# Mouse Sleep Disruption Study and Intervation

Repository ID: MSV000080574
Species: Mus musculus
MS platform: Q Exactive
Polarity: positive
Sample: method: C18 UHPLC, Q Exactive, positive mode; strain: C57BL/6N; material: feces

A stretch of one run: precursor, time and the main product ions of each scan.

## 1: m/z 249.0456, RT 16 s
189.0242 ... 10000
147.0137 ... 8413
129.0031 ... 7896
143.0189 ... 6143
249.0453 ... 3430
161.0294 ... 2578
190.0258 ... 1981
159.0138 ... 1581
232.1178 ... 1511
155.0188 ... 1445
148.0149 ... 1248
130.0041 ... 1187
173.0294 ... 1183
144.0200 ... 1013
119.0188 ... 839
101.0083 ... 819
177.0243 ... 798
207.0348 ... 654
171.0137 ... 554
162.0308 ... 438
131.0189 ... 397
214.1072 ... 358

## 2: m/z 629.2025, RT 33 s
311.0730 ... 10000
107.0491 ... 7349
312.0763 ... 1304
149.0208 ... 1163
85.0285 ... 1155
341.1210 ... 901
145.0496 ... 869
108.0525 ... 566
97.0284 ... 552
297.0935 ... 499
185.0416 ... 413
120.0806 ... 397
127.0388 ... 378
166.0864 ... 356

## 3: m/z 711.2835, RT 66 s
433.1465 ... 10000
301.1248 ... 6616
434.1509 ... 2014
302.1280 ... 807
140.0679 ... 331

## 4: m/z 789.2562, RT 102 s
463.1577 ... 10000
205.0473 ... 4805
464.1613 ... 1974
266.0758 ... 1143
206.0508 ... 410
267.0807 ... 340

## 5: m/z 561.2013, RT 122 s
283.1149 ... 10000
121.0284 ... 2075
284.1186 ... 1188
86.0966 ... 753
167.0703 ... 648
183.0652 ... 622
127.0754 ... 396
72.0812 ... 345
70.0655 ... 306

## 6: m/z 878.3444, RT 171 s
147.0440 ... 10000
91.0542 ... 4893
309.0960 ... 2830
243.0650 ... 941
148.0473 ... 766
177.0546 ... 703
310.0996 ... 392
275.0910 ... 329
165.0546 ... 318
167.0339 ... 308
97.0284 ... 307

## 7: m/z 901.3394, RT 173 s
477.1729 ... 10000
447.1624 ... 4800
478.1761 ... 2113
448.1656 ... 942
147.0441 ... 491

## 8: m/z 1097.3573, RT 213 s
179.0314 ... 10000
551.1519 ... 9751
105.0335 ... 8237
289.0676 ... 4980
552.1552 ... 2465
135.0415 ... 1851
107.0491 ... 1827
241.0834 ... 1501
117.0698 ... 975
127.0389 ... 898
180.0348 ... 579
290.0707 ... 523
106.0367 ... 498
69.0338 ... 435
395.1105 ... 424
267.0865 ... 398
507.1620 ... 326

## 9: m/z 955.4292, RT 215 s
551.1522 ... 10000
179.0314 ... 9980
105.0335 ... 7642
289.0677 ... 5513
427.2666 ... 3877
552.1554 ... 2988
107.0491 ... 2595
135.0416 ... 1990
241.0834 ... 1417
127.0389 ... 850
428.2697 ... 723
290.0712 ... 691
180.0348 ... 614
117.0698 ... 534
395.1107 ... 498
97.0285 ... 481
106.0369 ... 471
507.1620 ... 447
69.0338 ... 399
167.0315 ... 324

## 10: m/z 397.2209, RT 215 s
397.2216 ... 10000
125.0960 ... 3335
117.0698 ... 3049
81.0700 ... 2722
107.0491 ... 2710
93.0700 ... 2593
112.0758 ... 2544
67.0545 ... 2483
91.0542 ... 2377
95.0855 ... 2275
107.0855 ... 2126
189.1125 ... 2036
305.2116 ... 1940
212.1640 ... 1908
287.1641 ... 1902
79.0544 ... 1871
133.1012 ... 1862
97.1011 ... 1852
147.1169 ... 1851
119.0855 ... 1746
109.1012 ... 1642
305.1746 ... 1582

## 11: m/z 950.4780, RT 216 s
105.0335 ... 10000
267.0859 ... 5693
107.0491 ... 5439
127.0389 ... 1024
249.0754 ... 723
268.0892 ... 674
106.0368 ... 641
231.0648 ... 623
229.1433 ... 558
69.0338 ... 326
108.0524 ... 320

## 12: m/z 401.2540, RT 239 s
401.2494 ... 10000
95.0855 ... 8745
125.0960 ... 8608
81.0700 ... 7373
107.0854 ... 7168
291.1948 ... 6982
121.1010 ... 6855
93.0698 ... 6602
83.0856 ... 6406
97.1011 ... 6143
109.1011 ... 5693
67.0545 ... 5508
275.1999 ... 5361
99.0804 ... 4924
139.1116 ... 4888
193.1220 ... 4802
383.2430 ... 4482
119.0854 ... 4475
133.1010 ... 4468
263.2004 ... 4312
189.1118 ... 4299
71.0858 ... 4263

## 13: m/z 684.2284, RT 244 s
105.0335 ... 10000
121.0284 ... 4314
231.0651 ... 1495
405.1179 ... 1433
109.0284 ... 878
111.0440 ... 708
106.0368 ... 600
127.0389 ... 555
387.1074 ... 555
95.0491 ... 425
107.0491 ... 395
139.0388 ... 389

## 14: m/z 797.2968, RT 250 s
105.0335 ... 10000
363.1776 ... 10000
269.1354 ... 6797
179.0313 ... 4250
289.0674 ... 3894
107.0492 ... 1670
364.1812 ... 1630
127.0388 ... 1178
551.1539 ... 1089
135.0417 ... 910
147.0439 ... 817
270.1385 ... 724
106.0367 ... 709
241.0845 ... 702
797.3015 ... 679
69.0338 ... 562
290.0704 ... 541
413.1187 ... 521
335.1837 ... 379
423.2321 ... 366
395.1100 ... 356
425.2485 ... 350

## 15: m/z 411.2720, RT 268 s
411.2722 ... 10000
337.2352 ... 80
281.1716 ... 61

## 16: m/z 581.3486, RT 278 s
581.3435 ... 10000
121.1012 ... 3225
109.1013 ... 2734
95.0856 ... 2651
67.0546 ... 2563
277.2151 ... 2349
81.0701 ... 2319
107.0857 ... 2253
125.0964 ... 2153
93.0700 ... 1948
149.0963 ... 1920
91.0542 ... 1805
162.0551 ... 1764
83.0858 ... 1636
107.0493 ... 1556
151.1120 ... 1547
97.1013 ... 1498
79.0544 ... 1451
71.0858 ... 1414
133.1012 ... 1384
131.0857 ... 1332
208.0611 ... 1300

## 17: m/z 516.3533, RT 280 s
95.0855 ... 10000
187.0966 ... 9800
277.2159 ... 9502
81.0700 ... 9463
67.0546 ... 8877
123.0804 ... 8438
109.1014 ... 7798
99.0806 ... 7729
125.0962 ... 7681
293.2116 ... 7046
93.0700 ... 6694
133.1013 ... 6074
107.0856 ... 6050
169.0862 ... 5898
121.1012 ... 5747
97.1012 ... 5649
151.0753 ... 5620
119.0856 ... 5615
71.0860 ... 5015
91.0542 ... 4934
173.1174 ... 4585
189.1122 ... 4541

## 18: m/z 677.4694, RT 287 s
335.2191 ... 10000
365.2301 ... 3870
336.2225 ... 1730
227.1277 ... 792
366.2341 ... 765
125.0961 ... 555
109.1013 ... 442
105.0335 ... 418
277.2159 ... 401
95.0857 ... 400
93.0699 ... 355
121.1013 ... 354
67.0547 ... 352
81.0701 ... 345
229.1437 ... 343
97.1014 ... 327
333.2038 ... 327
107.0856 ... 301
